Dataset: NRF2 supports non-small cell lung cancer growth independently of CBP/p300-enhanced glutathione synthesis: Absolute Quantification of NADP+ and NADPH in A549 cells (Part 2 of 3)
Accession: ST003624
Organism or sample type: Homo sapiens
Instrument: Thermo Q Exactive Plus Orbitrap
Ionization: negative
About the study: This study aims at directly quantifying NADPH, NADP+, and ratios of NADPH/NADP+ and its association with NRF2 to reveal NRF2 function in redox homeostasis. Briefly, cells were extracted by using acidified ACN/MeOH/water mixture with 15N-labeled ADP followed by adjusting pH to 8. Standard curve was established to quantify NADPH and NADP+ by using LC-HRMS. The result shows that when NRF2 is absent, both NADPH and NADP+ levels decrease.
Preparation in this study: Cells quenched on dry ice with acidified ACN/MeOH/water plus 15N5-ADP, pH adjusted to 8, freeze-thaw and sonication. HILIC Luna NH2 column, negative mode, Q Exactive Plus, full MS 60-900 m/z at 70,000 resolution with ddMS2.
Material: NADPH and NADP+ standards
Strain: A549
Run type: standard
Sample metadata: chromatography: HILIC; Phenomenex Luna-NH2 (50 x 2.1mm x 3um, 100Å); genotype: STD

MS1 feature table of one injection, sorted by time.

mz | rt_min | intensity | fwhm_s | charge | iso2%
141.030 | 4.78 | 4.3e4 | 2 | - | -
94.981 | 4.79 | 1.1e6 | 2 | - | -
343.046 | 4.79 | 5.4e5 | 5 | 1 | 3
194.940 | 4.79 | 3.8e4 | 63 | - | -
299.056 | 4.79 | 7.2e4 | 5 | - | -
142.018 | 4.79 | 2.8e4 | 6 | - | -
143.021 | 4.80 | 3.0e5 | 7 | - | -
76.970 | 4.80 | 3.1e5 | 2 | - | -
173.962 | 4.81 | 4.0e4 | 25 | - | -
60.020 | 4.81 | 3.7e4 | 2 | - | -
141.013 | 4.81 | 2.8e5 | 4 | - | -
216.982 | 4.81 | 2.8e4 | 6 | - | -
156.944 | 4.82 | 1.2e6 | 3 | - | -
99.007 | 4.83 | 2.1e5 | 3 | - | -
142.020 | 4.84 | 1.6e6 | 8 | - | -
141.012 | 4.84 | 2.9e5 | 13 | - | -
155.002 | 4.84 | 4.1e5 | 19 | - | -
99.007 | 4.85 | 2.1e5 | 2 | - | -
217.023 | 4.85 | 3.4e4 | 5 | - | -
73.030 | 4.85 | 4.3e5 | 7 | - | -
154.941 | 4.85 | 1.4e5 | 11 | - | -
94.981 | 4.88 | 1.2e6 | 9 | - | -
61.988 | 4.88 | 9.6e5 | 3 | - | -
216.982 | 4.88 | 3.3e4 | 6 | - | -
143.021 | 4.89 | 3.2e5 | 7 | - | -
141.012 | 4.89 | 2.7e5 | 5 | - | -
172.950 | 4.89 | 8.4e4 | 6 | - | -
76.970 | 4.89 | 2.7e5 | 2 | - | -
142.020 | 4.90 | 1.5e6 | 3 | - | -
172.966 | 4.90 | 7.8e4 | 6 | - | -
76.970 | 4.91 | 3.2e5 | 8 | - | -
73.030 | 4.92 | 4.4e5 | 6 | - | -
73.030 | 4.92 | 3.8e5 | 2 | - | -
93.035 | 4.93 | 7.2e4 | 7 | - | -
142.020 | 4.93 | 1.5e6 | 2 | - | -
225.004 | 4.93 | 2.7e5 | 5 | 1 | -
358.946 | 4.93 | 2.6e4 | 3 | - | -
132.982 | 4.94 | 4.1e5 | 15 | - | -
172.951 | 4.94 | 8.1e4 | 10 | - | -
61.988 | 4.95 | 9.4e5 | 3 | - | -
94.981 | 4.97 | 1.1e6 | 2 | - | -
141.028 | 4.97 | 4.4e4 | 8 | - | -
216.983 | 4.97 | 3.3e4 | 5 | - | -
142.020 | 4.98 | 1.5e6 | 1 | - | -
94.981 | 5.00 | 1.2e6 | 2 | - | -
156.944 | 5.00 | 1.2e6 | 3 | - | -
217.024 | 5.00 | 3.4e4 | 12 | - | -
299.013 | 5.00 | 2.9e4 | 6 | - | -
143.021 | 5.01 | 3.1e5 | 5 | - | -
76.970 | 5.01 | 2.9e5 | 1 | - | -
141.012 | 5.01 | 2.7e5 | 9 | - | -
65.015 | 5.01 | 4.3e4 | 11 | - | -
73.030 | 5.01 | 4.0e5 | 3 | - | -
61.988 | 5.02 | 9.9e5 | 3 | - | -
243.033 | 5.02 | 3.7e4 | 2 | - | -
142.020 | 5.02 | 1.5e6 | 2 | - | -
175.043 | 5.02 | 9.5e5 | 6 | - | -
172.966 | 5.02 | 8.2e4 | 7 | - | -
142.020 | 5.04 | 1.5e6 | 3 | - | -
155.002 | 5.05 | 3.9e5 | 8 | - | -
132.982 | 5.06 | 4.0e5 | 6 | - | -
141.028 | 5.06 | 3.7e4 | 16 | - | -
73.030 | 5.07 | 3.9e5 | 4 | - | -
172.966 | 5.07 | 6.9e4 | 4 | - | -
61.988 | 5.08 | 9.4e5 | 4 | - | -
76.970 | 5.08 | 3.5e5 | 2 | - | -
141.012 | 5.09 | 2.8e5 | 8 | - | -
68.996 | 5.09 | 1.2e5 | 13 | - | -
156.944 | 5.10 | 1.3e6 | 3 | - | -
142.020 | 5.10 | 1.5e6 | 4 | 1 | -
61.988 | 5.10 | 1.0e6 | 2 | - | -
132.982 | 5.10 | 4.3e5 | 9 | - | -
172.966 | 5.10 | 7.8e4 | 10 | - | -
196.903 | 5.10 | 3.0e4 | 7 | - | -
73.030 | 5.12 | 4.2e5 | 2 | - | -
141.012 | 5.12 | 2.9e5 | 3 | - | -
154.941 | 5.13 | 1.4e5 | 13 | - | -
76.970 | 5.13 | 3.1e5 | 2 | - | -
330.893 | 5.13 | 2.6e4 | 66 | - | -
155.002 | 5.14 | 3.9e5 | 3 | - | -
141.012 | 5.14 | 3.1e5 | 6 | - | -
116.929 | 5.14 | 2.4e5 | 52 | - | -
154.942 | 5.14 | 1.5e5 | 5 | - | -
336.964 | 5.14 | 4.1e4 | 24 | - | -
175.043 | 5.15 | 1.0e6 | 10 | - | -
61.988 | 5.15 | 9.4e5 | 3 | - | -
217.023 | 5.15 | 3.4e4 | 24 | - | -
232.937 | 5.15 | 3.0e4 | 11 | - | -
314.928 | 5.16 | 6.1e4 | 170 | - | -
173.962 | 5.16 | 4.0e4 | 12 | - | -
172.950 | 5.19 | 8.5e4 | 16 | - | -
172.969 | 5.19 | 3.0e4 | 2 | - | -
142.020 | 5.20 | 1.5e6 | 1 | - | -
94.981 | 5.20 | 1.1e6 | 4 | - | -
68.996 | 5.21 | 1.2e5 | 14 | - | -
172.966 | 5.21 | 7.4e4 | 6 | - | -
61.021 | 5.22 | 7.6e4 | 5 | - | -
60.020 | 5.22 | 3.5e4 | 3 | - | -
232.913 | 5.22 | 3.1e4 | 6 | - | -
250.361 | 5.23 | 3.1e4 | 8 | - | -
